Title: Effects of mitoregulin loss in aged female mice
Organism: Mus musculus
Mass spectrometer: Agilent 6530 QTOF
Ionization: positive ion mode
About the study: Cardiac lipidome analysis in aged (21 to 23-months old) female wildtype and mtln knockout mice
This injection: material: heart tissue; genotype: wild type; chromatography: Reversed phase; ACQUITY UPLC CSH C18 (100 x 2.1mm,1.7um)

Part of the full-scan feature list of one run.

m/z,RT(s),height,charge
433.331,444,3.1e3,2
475.379,444,2.1e3,-
1587.125,444,1.8e3,-
800.545,445,3.4e3,1
1209.782,446,6.3e3,1
1568.123,446,5.3e3,-
997.586,446,1.7e3,-
861.641,447,1.2e4,1
396.420,447,1.1e4,1
1570.104,447,8.7e3,-
781.560,447,7.8e3,-
1572.107,447,4.9e3,1
844.615,447,4.0e3,1
483.524,447,3.3e3,1
497.541,447,2.3e3,1
1575.104,447,2.2e3,-
1403.975,447,2.0e3,1
468.665,447,1.8e3,3
1517.087,447,8.9e3,-
875.664,447,7.8e3,1
702.495,447,6.4e3,2
647.459,447,3.5e3,1
1564.102,447,3.3e3,-
432.242,447,2.4e3,-
1597.127,447,1.8e3,-
1594.123,447,1.7e3,1
839.572,447,1.7e3,-
1192.803,448,3.3e3,1
391.284,448,2.8e3,1
256.175,448,2.7e3,-
656.525,448,2.4e3,1
195.122,449,9.9e3,1
222.112,449,2.9e3,-
242.284,449,1.9e3,-
771.584,449,8.2e3,-
765.542,449,7.5e3,-
288.289,449,6.1e3,1
522.598,449,5.0e3,1
300.201,449,4.5e3,-
1547.105,449,3.4e3,-
316.321,449,3.2e3,-
283.175,449,3.1e3,-
194.117,449,2.6e3,-
1162.774,449,2.4e3,1
415.212,449,2.2e3,-
502.321,449,1.9e3,-
118.086,450,1.2e4,-
239.148,450,8.8e3,-
224.128,450,6.9e3,1
134.117,450,6.8e3,1
828.556,450,5.6e3,-
801.085,450,4.0e3,2
1264.893,450,3.9e3,1
186.058,450,3.8e3,-
789.534,450,3.5e3,-
826.580,450,3.3e3,1
151.096,450,3.3e3,-
1278.908,450,2.5e3,-
338.341,450,2.0e3,1
842.579,450,1.7e3,-
672.547,451,4.1e3,-
571.428,451,3.8e3,1
534.392,451,3.6e3,3
1199.777,451,3.5e3,1
872.558,452,8.8e3,1
658.531,452,3.8e3,-
1622.115,452,2.4e3,-
1628.192,452,1.3e4,1
711.567,452,1.1e4,1
1576.153,452,8.8e3,1
1606.173,452,7.5e3,-
954.605,452,6.7e3,1
1640.166,452,6.2e3,-
1642.173,452,4.5e3,-
935.721,452,4.2e3,-
1638.170,452,4.1e3,1
1587.173,452,3.3e3,-
921.705,452,2.7e3,-
1624.139,452,2.6e3,-
1600.132,453,1.4e4,1
1690.173,453,9.6e3,1
845.594,453,8.0e3,2
800.565,453,6.4e3,-
1262.389,453,4.1e3,2
1679.686,454,9.5e3,2
1644.188,454,8.5e3,1
149.255,455,4.7e3,-
149.029,456,5.7e3,-
838.068,457,1.6e4,-
149.143,457,4.9e3,-
1578.174,457,7.7e3,1
1694.204,459,9.4e3,1
1629.171,459,5.1e3,-
754.544,459,1.5e4,1
1465.163,460,4.1e3,1
848.618,460,3.4e3,1
1629.671,460,3.2e3,1
1458.087,460,3.2e3,1
765.533,460,3.0e3,-
979.609,460,2.3e3,-
936.723,460,2.1e3,-
1631.169,460,2.1e3,-
1693.181,460,2.1e3,-
753.594,461,1.0e4,-
1484.104,461,1.0e4,1
736.918,461,6.4e3,-
1590.142,461,5.6e3,-
796.079,461,2.8e3,-
1212.372,461,1.8e3,2
769.584,461,7.5e3,-
781.569,461,3.4e3,-
873.562,461,2.8e3,-
859.596,461,2.7e3,-
756.553,462,2.1e4,-
1592.663,462,1.9e3,1
1642.678,462,1.9e3,2
1225.380,462,1.9e3,2
718.575,463,6.1e3,1
1592.191,463,5.4e3,-
964.652,463,2.9e3,1
647.461,463,2.3e3,1
1508.117,463,2.2e3,1
831.574,463,2.2e3,-
1504.159,463,2.2e3,1
118.122,464,2.0e4,1
130.158,464,1.5e4,1
1510.122,464,1.1e4,1
1616.161,464,6.7e3,1
1491.178,464,5.4e3,1
809.089,464,4.5e3,-
1516.130,464,3.8e3,-
1605.667,464,2.1e3,2
766.567,464,8.4e3,1
1536.134,464,7.3e3,1
195.122,464,5.0e3,-
1534.123,464,4.6e3,1
1188.376,464,2.8e3,2
1568.662,464,2.8e3,-
300.201,464,2.6e3,-
224.127,464,2.5e3,-
344.228,464,1.8e3,-
820.081,464,1.7e3,-
1517.190,465,1.0e4,1
1542.141,465,1.0e4,1
1460.106,465,6.7e3,1
772.079,465,6.7e3,-
754.578,465,5.7e3,-
239.148,465,4.5e3,-
118.086,465,3.7e3,-
709.504,465,3.3e3,2
801.092,465,3.1e3,2
134.117,465,2.9e3,-
1530.166,465,2.7e3,1
1532.143,465,2.7e3,1
1151.368,465,2.6e3,2
864.630,465,1.8e3,-
762.937,466,2.4e4,-
798.587,466,1.1e4,1
780.590,466,9.0e3,1
706.575,466,8.1e3,1
765.569,466,5.8e3,-
730.545,466,5.7e3,-
847.688,466,4.0e3,-
1582.157,466,2.7e3,-
703.567,466,2.0e3,-
534.392,466,1.7e3,3
820.598,466,2.1e4,1
1526.120,466,7.9e3,1
1575.130,466,7.4e3,1
1550.150,466,3.7e3,1
1544.151,467,1.2e4,1
1549.166,467,4.5e3,-
1493.079,467,3.8e3,-
1563.148,467,1.7e3,1
1626.146,468,2.3e4,1
1625.158,468,4.1e3,-
209.511,470,3.1e3,-
120.989,470,3.0e3,-
121.197,470,2.5e3,-
120.886,470,2.4e3,-
121.300,470,2.0e3,-
895.677,470,2.0e3,-
117.359,471,9.5e3,-
117.255,471,9.4e3,-
119.220,471,5.9e3,-
119.118,471,5.7e3,-
119.013,471,5.1e3,-
119.324,471,4.9e3,-
209.253,471,4.7e3,-
117.565,471,4.7e3,-
119.427,471,3.4e3,-
117.670,471,3.0e3,-
118.910,471,2.8e3,-
211.575,471,2.0e3,-
211.446,471,2.0e3,-
119.633,471,1.8e3,-
211.702,471,1.7e3,-
209.638,471,1.7e3,-
120.779,471,1.7e3,-
121.404,471,1.7e3,-
117.462,471,7.0e3,-
117.050,471,4.1e3,-
208.994,471,3.6e3,-
651.536,471,3.0e3,1
209.379,471,2.9e3,-
209.122,471,2.7e3,-
119.529,471,2.7e3,-
1606.139,472,2.1e4,-
1518.087,472,3.1e3,1
121.714,472,1.8e3,-
726.544,473,1.8e4,1
797.579,473,4.8e3,-
849.467,473,2.4e3,1
979.575,473,2.0e3,1
1610.123,474,1.0e4,1
879.659,474,9.9e3,1
893.674,474,8.3e3,1
1672.217,474,7.1e3,1
1148.829,474,1.7e3,1
538.520,474,1.2e4,1
1569.124,474,3.4e3,-
520.510,474,3.0e3,1
815.548,475,1.5e4,-
1607.106,475,9.8e3,1
1070.642,475,9.7e3,1
863.636,475,7.1e3,-
1542.089,475,5.5e3,1
1084.656,475,4.7e3,1
605.552,475,3.9e3,1
702.545,475,3.9e3,-
703.562,475,2.4e3,1
831.560,475,2.2e3,-
1651.157,475,2.0e3,1
911.721,475,1.9e3,-
390.312,475,1.8e3,2
574.920,475,1.7e3,2
692.523,476,8.2e3,1
858.599,476,7.5e3,1
1625.177,476,6.7e3,-
1206.800,476,5.1e3,1
816.564,476,4.7e3,-
799.581,476,2.4e3,-
1655.201,476,2.3e3,1
1624.197,476,1.5e4,-
756.585,476,3.1e3,-
1613.140,476,3.0e3,1
1005.585,476,2.4e3,1
754.608,476,1.9e3,-
1520.163,477,2.2e3,-
1605.191,478,2.1e4,1
1546.174,478,8.4e3,1
728.579,478,4.1e3,1
810.093,478,3.1e3,-
1600.160,479,1.1e4,-
1601.144,479,9.4e3,-
887.723,479,4.5e3,-
1536.137,479,4.0e3,1
1619.170,479,3.3e3,-
1592.153,479,3.2e3,1
1510.091,479,2.1e3,1
1568.149,479,2.0e3,-
802.598,479,1.8e3,-
788.960,479,1.9e4,-
1594.172,479,9.0e3,1
798.097,479,7.9e3,2
840.600,479,7.8e3,1
844.622,479,7.7e3,1
780.577,479,6.2e3,1
873.703,479,3.1e3,-
1190.390,479,2.8e3,2
1598.659,479,2.2e3,-
1201.377,479,2.1e3,2
582.509,479,2.0e3,1
824.576,480,9.0e3,1
1504.134,480,4.3e3,1
876.574,480,2.6e3,1
1600.648,480,1.8e3,1
802.588,480,1.7e3,-
1634.205,481,1.1e4,1
1658.199,481,2.1e3,1
1640.157,481,2.1e3,1
828.574,481,2.0e3,1
517.888,481,1.8e3,2
871.605,481,4.5e3,-
1577.133,482,8.4e3,-
1587.138,482,3.8e3,-
708.556,482,3.1e3,1
738.543,483,9.1e3,1
564.535,483,6.9e3,1
1582.134,483,4.7e3,1
1616.158,484,1.0e4,1
658.540,484,9.4e3,-
1486.097,484,4.9e3,1
698.593,484,3.7e3,1
785.593,484,3.5e3,-
1529.132,484,3.0e3,1
691.488,484,1.9e3,-
855.659,484,1.3e4,-
758.585,484,1.3e4,-
703.573,484,2.2e3,1
627.534,484,2.2e3,-
1532.119,484,1.9e3,1
1558.090,485,1.8e4,1
772.588,485,1.3e4,-
764.556,485,1.1e4,1
869.674,485,1.1e4,-
753.589,485,5.0e3,-
659.534,485,4.3e3,1
1514.142,485,3.5e3,1
856.649,486,7.3e3,-
608.525,486,5.8e3,1
1575.115,486,3.7e3,-
1558.589,486,1.8e3,1
759.588,486,5.8e3,-
785.606,486,3.1e3,-
391.286,486,2.8e3,-
338.342,486,1.7e3,-
799.608,486,1.6e3,-
684.556,487,2.3e4,1
797.616,487,2.2e4,-
1023.635,487,1.8e4,1
830.567,487,4.8e3,1
1542.120,487,3.1e3,1
740.551,487,2.8e3,1
151.096,487,2.8e3,-
1583.118,487,2.5e3,-
624.421,487,2.0e3,2
846.637,488,1.5e4,1
816.569,488,7.1e3,1
186.058,488,3.2e3,-
754.605,488,2.6e3,1
1604.156,488,1.3e4,1
842.607,488,7.2e3,1
857.589,488,3.8e3,-
828.557,488,2.6e3,1
1600.130,488,2.0e3,-
415.212,488,1.7e3,-
432.244,488,1.6e3,-
1626.144,489,4.1e3,1
1607.169,489,3.7e3,-
884.616,489,3.3e3,1
1623.201,489,3.2e3,-
559.517,489,2.4e3,-
1646.196,489,2.0e3,1
1534.105,489,1.8e3,1
1656.205,489,1.7e3,1
1182.798,489,1.6e3,1
1512.103,490,5.5e3,1
1672.217,490,4.9e3,1
1582.159,490,4.7e3,-
1648.215,490,4.4e3,1
874.583,490,3.7e3,1
610.625,490,2.4e3,-
1566.116,490,2.0e3,-
1597.159,490,1.9e3,1
728.563,490,1.8e3,-
1634.158,491,1.9e3,-
1544.104,491,1.1e4,1
1431.000,491,7.5e3,1
1087.738,491,3.5e3,1
1610.153,491,3.1e3,1
1557.167,491,3.1e3,-
1488.107,491,2.9e3,1
1499.064,491,2.4e3,1
1558.147,491,2.1e3,-
1454.998,491,2.0e3,1
1612.166,492,1.5e4,1
1588.165,492,9.5e3,1
1429.020,492,5.6e3,1
1570.122,492,3.8e3,1
1568.115,492,3.2e3,1
950.735,492,2.5e3,-
1407.000,493,1.6e4,1
1221.963,493,9.0e3,1
714.542,493,1.8e3,1
682.696,493,1.9e4,-
1370.957,493,1.5e4,1
1349.890,493,1.4e4,-
766.923,493,9.0e3,-
723.554,493,3.8e3,-
1496.131,493,2.5e3,1
1550.127,493,2.3e3,-
607.393,493,1.8e3,1
1427.017,494,1.1e4,1
1363.855,494,8.1e3,1
797.601,494,8.1e3,-
682.808,494,6.6e3,-
707.493,494,6.2e3,-
829.678,494,3.1e3,-
755.570,494,2.6e3,-
1529.112,494,2.4e3,1
731.492,494,1.6e3,-
766.797,495,2.4e4,-
752.784,495,2.2e4,-
1398.988,495,1.1e4,1
1425.004,495,6.2e3,1
1237.816,495,4.0e3,1
1384.969,495,2.3e3,1
951.735,495,1.9e3,1
782.572,496,2.3e4,1
